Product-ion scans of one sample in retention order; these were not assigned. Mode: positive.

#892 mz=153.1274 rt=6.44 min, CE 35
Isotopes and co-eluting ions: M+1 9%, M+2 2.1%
56.999 32
71.028 30
81.074 62
90.868 14
93.114 255
95.068 773
97.056 131
109.046 999
111.976 167
125.136 276
126.015 100
126.984 27
137.013 95
143.970 76

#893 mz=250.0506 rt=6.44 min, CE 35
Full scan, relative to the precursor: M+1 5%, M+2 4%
136.104 23
180.196 29
193.004 13
209.048 999
218.122 15
227.009 314
232.079 66
234.035 131
234.861 49

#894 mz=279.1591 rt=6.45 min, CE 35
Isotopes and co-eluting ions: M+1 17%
133.157 11
149.162 284
167.049 120
183.194 22
193.123 30
201.160 143
201.981 26
203.135 32
204.878 999
207.141 16
218.917 18
221.125 49
221.759 13
223.115 50
233.225 50
235.060 51
237.913 396
260.880 147
263.146 84
263.966 12

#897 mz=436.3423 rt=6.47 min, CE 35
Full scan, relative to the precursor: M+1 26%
260.069 23
278.960 13
376.901 14
390.341 88
390.966 999
418.034 13

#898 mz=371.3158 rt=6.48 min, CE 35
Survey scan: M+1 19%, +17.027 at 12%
110.970 66
129.017 390
147.011 479
239.290 13
240.151 55
240.897 275
259.029 999
274.955 12
314.974 21
326.362 13
329.872 64
331.136 26
334.837 29
340.859 14
352.821 81
355.182 666
357.290 60

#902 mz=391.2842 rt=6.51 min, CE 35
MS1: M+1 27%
149.018 999
150.115 40
166.958 208
168.113 11
261.246 26
278.885 395
279.766 16
297.959 15
328.024 11
344.756 20
345.416 15
346.309 11
349.842 31
373.312 38
374.118 11

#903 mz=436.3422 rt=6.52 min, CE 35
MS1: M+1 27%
149.108 23
390.415 134
391.026 999
395.079 25
417.674 17

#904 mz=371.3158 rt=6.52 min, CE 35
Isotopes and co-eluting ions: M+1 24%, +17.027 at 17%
111.116 85
128.990 433
147.028 450
215.058 11
241.181 148
259.092 999
308.126 37
311.144 35
325.059 50
326.114 18
327.332 11
329.064 14
329.904 46
334.075 17
334.945 17
339.056 15
341.815 18
342.902 17
353.150 62
355.201 519
356.867 30
362.241 31

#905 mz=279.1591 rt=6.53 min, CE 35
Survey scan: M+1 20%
121.089 19
127.010 11
149.148 392
155.098 13
167.054 164
192.920 50
201.148 156
201.936 17
204.852 999
207.076 33
208.895 14
219.243 16
221.025 48
223.011 41
233.065 31
235.043 55
238.049 367
251.263 19
252.906 32
260.982 213
261.939 19
263.135 20

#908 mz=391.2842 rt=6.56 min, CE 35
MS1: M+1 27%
149.013 999
150.149 44
167.070 207
278.866 363
280.026 25
299.174 10
345.135 29
349.922 20
353.837 12
372.113 17
373.209 26

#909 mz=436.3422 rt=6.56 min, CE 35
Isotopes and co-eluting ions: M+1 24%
279.030 17
390.959 999
395.021 12
417.911 11

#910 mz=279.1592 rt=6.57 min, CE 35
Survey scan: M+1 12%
148.982 236
159.108 24
167.026 124
193.181 49
197.079 17
201.078 151
204.900 999
207.110 20
209.200 12
219.251 16
221.182 73
223.040 37
226.877 15
232.956 16
235.019 81
237.209 62
238.009 475
243.292 27
251.140 20
261.011 179
263.058 54
264.067 23

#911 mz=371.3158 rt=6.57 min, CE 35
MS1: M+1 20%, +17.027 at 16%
111.077 65
129.070 533
147.051 487
215.123 18
216.953 16
258.956 999
290.862 13
311.162 74
312.127 15
325.028 96
326.061 22
329.190 14
329.850 46
330.926 17
334.735 30
343.151 33
352.943 106
353.923 35
355.108 519
356.293 15
361.911 32

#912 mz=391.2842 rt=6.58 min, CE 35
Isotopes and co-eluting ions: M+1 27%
149.004 999
150.042 465
166.966 153
168.112 56
217.003 28
258.087 12
278.949 257
280.004 321
344.027 21
344.925 17
346.158 69
347.204 106
348.104 25
348.960 12
350.907 94
364.986 15
373.767 97
375.130 24
382.698 36

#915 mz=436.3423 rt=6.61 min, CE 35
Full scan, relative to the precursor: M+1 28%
149.146 13
260.105 14
260.763 14
279.134 11
390.452 231
391.140 999

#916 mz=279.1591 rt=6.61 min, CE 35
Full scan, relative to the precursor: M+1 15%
86.950 19
149.089 320
167.074 157
193.159 17
195.005 12
201.117 135
203.233 23
205.042 999
207.118 53
209.247 23
219.128 32
221.012 80
222.881 25
233.214 65
235.208 111
238.015 491
239.151 21
243.187 36
252.135 13
260.962 267
261.989 19
263.189 36

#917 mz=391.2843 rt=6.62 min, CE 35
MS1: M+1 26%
121.062 21
149.043 999
150.088 437
166.957 256
168.133 51
260.023 31
261.031 86
261.842 87
277.846 34
279.073 139
279.992 289
327.987 34
329.397 20
331.969 31
345.954 42
347.134 217
350.914 25
354.208 27
355.805 38
374.042 63
377.213 21
383.065 20

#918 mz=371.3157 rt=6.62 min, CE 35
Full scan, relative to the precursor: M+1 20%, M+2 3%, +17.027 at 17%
111.084 106
129.018 499
147.015 593
186.066 28
237.158 10
241.055 286
258.975 999
297.260 19
311.321 38
325.069 123
325.954 43
328.156 13
329.064 19
329.831 127
333.708 21
334.715 33
340.171 17
347.939 24
353.206 39
353.966 17
355.128 679
356.080 17

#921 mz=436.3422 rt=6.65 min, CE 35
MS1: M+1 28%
149.038 17
260.052 11
390.413 251
391.104 999
405.065 13
417.958 15

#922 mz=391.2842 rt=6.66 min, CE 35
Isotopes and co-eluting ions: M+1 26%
131.065 21
149.095 999
150.097 398
150.917 17
167.003 258
168.107 100
260.069 47
261.090 150
261.822 144
279.288 257
280.097 234
300.223 12
302.921 13
327.875 18
336.302 20
346.400 94
347.087 65
351.079 80
351.985 47
363.955 46
373.983 90
377.401 25

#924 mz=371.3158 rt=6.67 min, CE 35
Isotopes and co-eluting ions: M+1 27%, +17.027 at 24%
110.961 223
129.114 768
131.103 30
147.037 870
175.136 34
232.148 16
240.301 206
240.986 434
259.135 999
279.275 35
299.148 21
307.107 18
311.125 18
313.242 18
325.169 239
327.174 18
329.761 109
334.977 86
352.854 166
354.001 19
355.119 781
356.351 19

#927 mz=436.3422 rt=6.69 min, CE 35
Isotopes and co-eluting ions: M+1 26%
149.047 13
390.948 999
417.691 14

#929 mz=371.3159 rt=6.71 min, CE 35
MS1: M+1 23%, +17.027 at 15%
111.050 128
129.148 628
146.970 556
238.994 19
240.958 278
243.031 17
259.130 999
309.337 11
311.051 50
312.058 21
313.044 11
323.066 11
325.230 112
327.716 59
329.995 53
334.171 12
352.978 187
353.817 24
355.130 583
356.002 39
356.910 37

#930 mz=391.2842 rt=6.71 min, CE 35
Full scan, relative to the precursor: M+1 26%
148.994 999
150.075 646
151.114 14
167.007 199
167.992 49
217.134 17
222.187 15
260.089 129
261.000 85
261.769 143
279.105 321
280.155 421
303.035 39
312.184 16
316.373 12
332.790 76
336.310 12
346.422 136
347.184 139
358.209 22
361.218 23
373.873 84

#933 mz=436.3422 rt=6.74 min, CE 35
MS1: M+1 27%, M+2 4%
149.074 23
260.253 22
278.975 15
390.444 224
391.069 999
407.759 11
417.775 27

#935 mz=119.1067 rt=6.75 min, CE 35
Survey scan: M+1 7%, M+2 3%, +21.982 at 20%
56.933 33
60.063 448
69.006 351
74.990 999
91.090 313
99.103 47
100.931 588
104.946 14
110.090 153
114.051 13

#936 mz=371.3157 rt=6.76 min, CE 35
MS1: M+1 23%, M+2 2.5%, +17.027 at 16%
111.057 38
129.090 492
147.061 459
237.833 10
258.970 999
311.310 43
324.991 78
325.957 21
327.047 18
330.076 76
334.921 56
344.340 12
346.934 24
352.917 116
353.952 19
355.096 609

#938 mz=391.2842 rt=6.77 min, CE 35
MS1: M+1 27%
149.040 999
150.071 40
167.140 221
278.993 352
279.968 32
327.349 14
344.963 29
346.070 12
350.079 17
371.761 18
372.894 13
373.717 11

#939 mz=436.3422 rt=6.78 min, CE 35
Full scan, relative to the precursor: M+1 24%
390.305 85
391.007 999
394.821 10

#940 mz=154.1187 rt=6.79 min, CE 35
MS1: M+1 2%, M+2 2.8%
69.043 35
89.988 17
90.935 60
91.949 48
93.987 11
94.905 131
96.111 200
108.045 39
109.888 707
110.864 21
112.096 291
113.073 562
125.095 82
126.127 71
128.033 22
133.986 61
136.079 999
137.058 19
139.058 24
142.108 100
144.850 58
152.174 20

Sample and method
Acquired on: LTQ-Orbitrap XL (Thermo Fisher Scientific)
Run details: blank or medium control
Dataset: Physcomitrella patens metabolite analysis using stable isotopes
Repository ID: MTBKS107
